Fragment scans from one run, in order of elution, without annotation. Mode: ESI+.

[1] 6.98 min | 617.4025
major (above 10% of base peak): 617.4023. minor (below 10%): 614.3932, 614.8945, 133.0930, 319.2421, 247.2194, 615.3954, 144.0849, 177.1219, 451.2556, 495.2837, 89.0642, 291.2493, 407.2252, 337.1220, 540.0331, 121.0713, 166.1005, 615.8965, 165.1003, 188.1137, 320.2461, 85.1061, 221.1513, 363.1974, 147.0889, 478.0153.

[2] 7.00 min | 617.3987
major (above 10% of base peak): 617.3983. minor (below 10%): 614.3896, 614.8918, 319.2395, 133.0922, 615.3925, 247.2171, 540.0308, 177.1213, 451.2509, 89.0638, 144.0845, 337.1219, 615.0613, 407.2209, 495.2794, 121.0706, 614.7251, 291.2470, 166.0995, 188.1115, 320.2413, 558.0457, 363.1963, 478.0096, 147.0880, 210.1283.

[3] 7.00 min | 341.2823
major (above 10% of base peak): 341.2826, 105.0380. minor (below 10%): 163.0827, 339.2340, 164.0898, 106.0443, 277.1090.

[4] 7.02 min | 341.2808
major (above 10% of base peak): 341.2808, 105.0379. minor (below 10%): 163.0827, 339.2306, 207.0595, 81.0745.

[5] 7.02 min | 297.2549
major (above 10% of base peak): 169.1299, 183.1458, 95.0896, 169.1661, 109.1059, 155.1502, 81.0738, 135.1226, 251.2476, 93.0733, 121.1077, 107.0900. minor (below 10%): 297.2538, 127.1169, 170.1335, 113.0645, 184.1507, 119.0904, 79.0576, 67.0566, 153.1330, 91.0579, 279.2426, 123.1212, 83.0895, 96.0938, 181.1655, 227.0677.

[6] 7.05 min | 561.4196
major (above 10% of base peak): 561.4207. minor (below 10%): 559.3642, 133.0919.

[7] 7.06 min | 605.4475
major (above 10% of base peak): 605.4488. minor (below 10%): 602.2350, 603.3911, 365.1517, 319.2386, 603.2350, 133.0909, 89.0628, 602.3760, 177.1210.

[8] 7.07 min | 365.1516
major (above 10% of base peak): 365.1512. minor (below 10%): 353.2196, 341.2074, 363.2619, 354.2264, 321.1435, 243.1085.

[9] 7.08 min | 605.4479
major (above 10% of base peak): 605.4482. minor (below 10%): 602.2302, 603.3950, 133.0928, 603.2347, 319.2379, 365.1540, 602.3831, 89.0641, 353.2167.

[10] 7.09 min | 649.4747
major (above 10% of base peak): 649.4766, 337.1200. minor (below 10%): 646.4195, 646.9185, 647.4248, 338.1215, 371.2250, 353.2145, 369.1862, 133.0900, 647.9185, 89.0631, 365.1547, 166.0972.

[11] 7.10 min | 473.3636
major (above 10% of base peak): 473.3643. minor (below 10%): 471.3134, 133.0925.

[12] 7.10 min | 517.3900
major (above 10% of base peak): 517.3922. minor (below 10%): 515.3851, 515.3429, 133.0904, 89.0638, 251.0894.

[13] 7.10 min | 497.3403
major (above 10% of base peak): 497.3406. minor (below 10%): 494.3328, 494.8332, 495.3286, 155.0166, 241.2265, 133.0911, 89.0634, 177.1202, 433.2112, 477.3153, 319.1505, 98.9870, 144.0842, 251.0908, 353.2166, 478.3448, 495.8394, 85.1046, 371.2250, 233.0787.

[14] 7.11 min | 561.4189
major (above 10% of base peak): 561.4204. minor (below 10%): 559.3671, 133.0914, 177.1201, 89.0642, 558.3562, 144.0827, 333.2029.

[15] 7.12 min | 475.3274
major (above 10% of base peak): 473.3651, 475.3271. minor (below 10%): 472.3186, 472.8203.

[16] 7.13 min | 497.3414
major (above 10% of base peak): 497.3409. minor (below 10%): 494.3317, 494.8332, 495.3355, 155.0171, 133.0918, 89.0637, 241.2256, 177.1207, 251.0899, 85.1045, 433.2104, 98.9887, 144.0820, 472.8173, 319.1529, 495.8377, 277.1090, 481.2791, 333.2011.

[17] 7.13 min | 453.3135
major (above 10% of base peak): 453.3127, 450.3042, 450.8063. minor (below 10%): 451.3090, 371.2256, 89.0639, 133.0912, 241.2280, 353.2177, 251.0912, 277.1086, 177.1204, 428.2922, 451.8087, 71.0906, 275.1241, 85.1051, 233.0824, 207.0630, 189.0544, 428.7927, 144.0816, 289.1750, 321.1370.

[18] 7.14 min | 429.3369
major (above 10% of base peak): 429.3369. minor (below 10%): 339.2354, 357.2476, 358.2514, 340.2379, 251.0919, 406.2763, 375.2610, 207.0629, 277.1073, 427.2890, 151.0833, 371.2312, 89.0639, 321.2256.

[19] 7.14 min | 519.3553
major (above 10% of base peak): 519.3553, 517.3929. minor (below 10%): 516.3466, 516.8492, 133.0920, 89.0632, 177.1200, 144.0837.

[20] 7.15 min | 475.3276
major (above 10% of base peak): 473.3658, 475.3281, 472.3198. minor (below 10%): 472.8216, 89.0635, 133.0917, 177.1202, 251.0918.

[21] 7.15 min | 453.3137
major (above 10% of base peak): 453.3135, 450.3050, 450.8064. minor (below 10%): 451.3056, 133.0913, 89.0636, 371.2268, 251.0912, 428.2870, 241.2275, 233.0819, 207.0628, 163.0360, 277.1090, 177.1222, 85.1067, 144.0859, 321.1352, 289.1785, 451.8087, 353.2151, 275.1264, 428.7890, 385.1987.

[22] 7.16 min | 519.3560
major (above 10% of base peak): 519.3564, 517.3936. minor (below 10%): 516.3472, 516.8499, 133.0923, 89.0636, 177.1206, 144.0838, 166.0981, 517.8504, 221.1492, 289.1752, 333.2022, 251.0898.

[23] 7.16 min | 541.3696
major (above 10% of base peak): 541.3700. minor (below 10%): 538.3602, 538.8625, 133.0921, 539.3685, 89.0631, 177.1207, 241.2275, 144.0844, 333.2022, 166.0983, 375.2163, 221.1461, 289.1747.

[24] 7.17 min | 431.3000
major (above 10% of base peak): 429.3383, 431.2986, 428.7925, 428.2908. minor (below 10%): 251.0925, 277.1115, 207.0631, 406.2765, 133.0921, 233.0807, 89.0645, 321.1337.

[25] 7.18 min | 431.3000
major (above 10% of base peak): 429.3380, 431.3000, 428.2902, 428.7927. minor (below 10%): 277.1077, 251.0910, 233.0789, 89.0641, 406.2779, 207.0651, 133.0919, 429.2366, 406.7816, 321.1349, 163.0345, 343.2337, 371.2286, 340.2388.

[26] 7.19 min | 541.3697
major (above 10% of base peak): 541.3700. minor (below 10%): 538.3605, 538.8644, 133.0925, 539.3630, 89.0635, 144.0840, 177.1217, 241.2263, 333.2023, 277.1069, 363.1764.

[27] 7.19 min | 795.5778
major (above 10% of base peak): 795.5784. minor (below 10%): 793.5630.

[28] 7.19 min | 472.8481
major (above 10% of base peak): 133.0914, 89.0636, 177.1212, 251.0923, 471.3242, 450.3063, 277.1087, 333.2043, 207.0641, 144.0843, 233.0804, 321.1384, 450.8090, 289.1729, 221.1507, 163.0354, 71.0897, 85.1054, 419.2435, 166.1001.

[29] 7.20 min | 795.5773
major (above 10% of base peak): 795.5781. minor (below 10%): 793.5627.

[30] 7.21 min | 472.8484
major (above 10% of base peak): 133.0917, 89.0632, 177.1203, 251.0900, 277.1101, 471.3459, 450.3015, 233.0795, 471.3107, 289.1731, 450.8062, 85.1045, 207.0620, 321.1337, 333.2057, 144.0840, 181.0461, 166.0984, 199.1047, 225.0756, 124.0856.

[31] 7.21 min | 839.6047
major (above 10% of base peak): 839.6054. minor (below 10%): 837.5896.

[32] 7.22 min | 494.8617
major (above 10% of base peak): 133.0921, 89.0641, 155.0168, 177.1207, 251.0925, 472.3203, 277.1082, 333.2047, 233.0783, 166.0976, 144.0830, 375.2150, 221.1496, 207.0629, 241.2285, 289.1748, 419.2421, 493.3205, 481.2847.

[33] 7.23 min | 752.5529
major (above 10% of base peak): 752.5541. minor (below 10%): 749.5341.

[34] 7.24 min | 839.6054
major (above 10% of base peak): 839.6068. minor (below 10%): 837.5883.

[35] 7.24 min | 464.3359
major (above 10% of base peak): 133.0915, 89.0640, 439.2838, 251.0912, 433.2122, 177.1189, 415.2014, 233.0796, 333.2043, 375.2187, 207.0613, 461.3128, 277.1105, 439.7825, 345.2500, 289.1732, 434.2202, 419.2416, 415.2879, 389.2764, 417.2693, 451.2159, 283.1896, 71.0894, 189.0523.

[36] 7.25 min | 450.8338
major (above 10% of base peak): 251.0921, 277.1089, 133.0930, 89.0644, 428.2888, 207.0657, 233.0819, 428.7909, 177.1194, 333.2032, 321.1381, 365.1651, 227.1182, 449.2974, 429.2956, 71.0875, 144.0839, 218.1082, 437.2536, 205.1039, 196.0933, 183.0863, 166.0954, 240.1220, 303.1203.

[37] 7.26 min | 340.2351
major (above 10% of base peak): 340.2356, 251.0922, 207.0631, 277.1079, 233.0819, 318.2214, 105.0382. minor (below 10%): 183.0865, 161.0738, 249.1298, 163.0826, 321.1358, 205.1012, 189.0518, 227.1148, 163.0347, 303.1266, 181.0478, 225.0747, 145.0244, 318.7222, 252.0970, 119.0074, 296.2081, 234.0838, 196.0950, 139.0598, 319.2258.

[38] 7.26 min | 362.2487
major (above 10% of base peak): 362.2487, 251.0918, 207.0647, 277.1093, 233.0810, 340.2371. minor (below 10%): 321.1371, 163.0359, 181.0471, 227.1147, 161.0711, 271.1438, 183.0872, 189.0515, 340.7365, 205.1008, 145.0249, 303.1274, 225.0749, 249.1292, 295.1170, 318.2201, 259.0999, 163.0829, 274.1919, 345.2511, 252.0972, 347.1526.

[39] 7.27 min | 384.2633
major (above 10% of base peak): 384.2639, 362.2481, 251.0932, 207.0635, 277.1082. minor (below 10%): 233.0797, 321.1373, 362.7496, 365.1649, 161.0725, 163.0360, 183.0885, 225.0749, 189.0529, 205.1013, 227.1156, 293.1578, 303.1278, 271.1422, 174.0796, 249.1303, 181.0464, 145.0249, 218.1079, 196.0963, 274.1959, 85.1050, 363.2570.

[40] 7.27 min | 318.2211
major (above 10% of base peak): 318.2215, 251.0919, 207.0638, 277.1088, 233.0804, 161.0722, 163.0354, 183.0867, 181.0473, 205.1012, 227.1151. minor (below 10%): 149.0664, 189.0520, 296.2075, 225.0770, 252.1792, 139.0586, 148.0640, 150.0690, 145.0252, 278.1128, 252.0943, 234.0825, 105.0384, 208.0666, 275.2071, 303.1279, 295.1186.

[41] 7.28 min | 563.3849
major (above 10% of base peak): 563.3851, 561.4223. minor (below 10%): 560.3758, 560.8789, 133.0920, 89.0637, 177.1211, 144.0846, 561.2831, 333.2076, 340.2363, 561.8729, 166.0968, 289.1737.

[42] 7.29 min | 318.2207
major (above 10% of base peak): 318.2217, 251.0923, 207.0639, 277.1077, 233.0815, 163.0347, 296.2066, 161.0737, 149.0674, 227.1144. minor (below 10%): 183.0869, 205.1017, 181.0454, 189.0515, 105.0392, 225.0749, 145.0231, 150.0718, 296.7115, 119.0090, 148.0633, 278.1102, 259.0989, 139.0616, 126.0493, 275.2047, 252.0936, 295.1249.

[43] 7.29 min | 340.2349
major (above 10% of base peak): 340.2358, 251.0923, 277.1097, 207.0646, 233.0814, 318.2202, 161.0730. minor (below 10%): 321.1371, 105.0380, 183.0866, 189.0517, 225.0765, 163.0845, 205.1008, 227.1171, 163.0361, 249.1283, 303.1259, 181.0485, 145.0213, 318.7218, 252.0955, 278.1132, 296.2074, 295.1197, 259.0986, 137.0207, 95.0900.

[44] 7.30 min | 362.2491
major (above 10% of base peak): 362.2502, 251.0916, 277.1093, 207.0638, 340.2360, 233.0810. minor (below 10%): 163.0358, 321.1372, 161.0728, 183.0891, 249.1304, 189.0527, 340.7371, 274.1932, 181.0470, 205.1006, 303.1237, 227.1149, 271.1417, 225.0738, 295.1172, 296.2051, 252.1797, 174.0791, 145.0243, 252.0962, 163.0825, 347.1519.

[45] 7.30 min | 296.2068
major (above 10% of base peak): 296.2057, 251.0924, 207.0651, 277.1084, 233.0809, 163.0355, 183.0864, 205.1003, 161.0719, 181.0469, 189.0513, 274.1946, 225.0766. minor (below 10%): 145.0243, 139.0586, 252.0966, 148.0632, 100.9950, 137.0196, 275.1997, 119.0076, 278.1132, 126.0506, 208.0658, 205.0489, 215.0707, 259.0963, 249.0832.

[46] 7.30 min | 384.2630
major (above 10% of base peak): 384.2642, 251.0919, 277.1088, 233.0824, 207.0637, 362.2491. minor (below 10%): 183.0863, 163.0348, 321.1378, 189.0527, 181.0444, 205.1029, 365.1675, 293.1547, 362.7494, 227.1175, 161.0755, 303.1237, 296.2031, 252.0938, 249.1297, 340.2384, 318.2227, 145.0235, 274.1971, 225.0738, 234.0825, 208.0689.

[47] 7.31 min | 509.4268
major (above 10% of base peak): 89.0633, 133.0920, 177.1211, 85.1044, 483.3102, 251.0923, 483.8136, 274.1931, 71.0876, 475.8285, 333.2037, 460.3254, 507.3534, 475.3283, 163.0363, 277.1078, 377.2310, 340.2340, 207.0650, 327.2186. minor (below 10%): 90.0673, 296.2078, 144.0850, 233.0824, 283.1886, 318.2180, 289.1736, 111.1224.

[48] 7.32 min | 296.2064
major (above 10% of base peak): 296.2065, 251.0909, 207.0632, 277.1097, 161.0732, 233.0800, 183.0856, 163.0335, 205.1012, 181.0466, 189.0536, 274.1947, 145.0245, 139.0582, 225.0748. minor (below 10%): 252.0949, 148.0632, 119.0079, 137.0170, 278.1108, 100.9947, 275.2002, 215.0303, 160.0638, 231.0662, 174.0806, 182.0782, 107.0888.

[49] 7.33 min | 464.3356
major (above 10% of base peak): 89.0635, 133.0921, 85.1044, 177.1196, 439.2810, 251.0908, 415.2899, 207.0640, 333.2032, 433.3056, 165.0983, 389.2756, 345.2458, 289.1780, 433.2127, 283.1904, 277.1080, 275.2016, 318.2206, 415.2005, 377.2330, 233.0805, 274.1906, 71.0900, 296.2035, 461.3062, 252.1796. minor (below 10%): 80.0592.

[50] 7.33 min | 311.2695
major (above 10% of base peak): 311.2700, 149.0656, 105.0390, 207.0624. minor (below 10%): 161.0726, 251.0942, 278.1116, 289.2070, 121.1067.

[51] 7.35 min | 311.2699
major (above 10% of base peak): 311.2705, 149.0675, 105.0387. minor (below 10%): 163.0372, 207.0607, 251.0914, 289.2025, 147.0581, 189.0547, 95.0900, 98.9925.

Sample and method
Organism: Homo sapiens
Acquired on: impact
Preparation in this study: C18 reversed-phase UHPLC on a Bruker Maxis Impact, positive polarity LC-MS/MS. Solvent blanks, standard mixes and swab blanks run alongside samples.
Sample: method: C18 RP-UHPLC, positive mode, Bruker Maxis Impact; material: Urine
Title: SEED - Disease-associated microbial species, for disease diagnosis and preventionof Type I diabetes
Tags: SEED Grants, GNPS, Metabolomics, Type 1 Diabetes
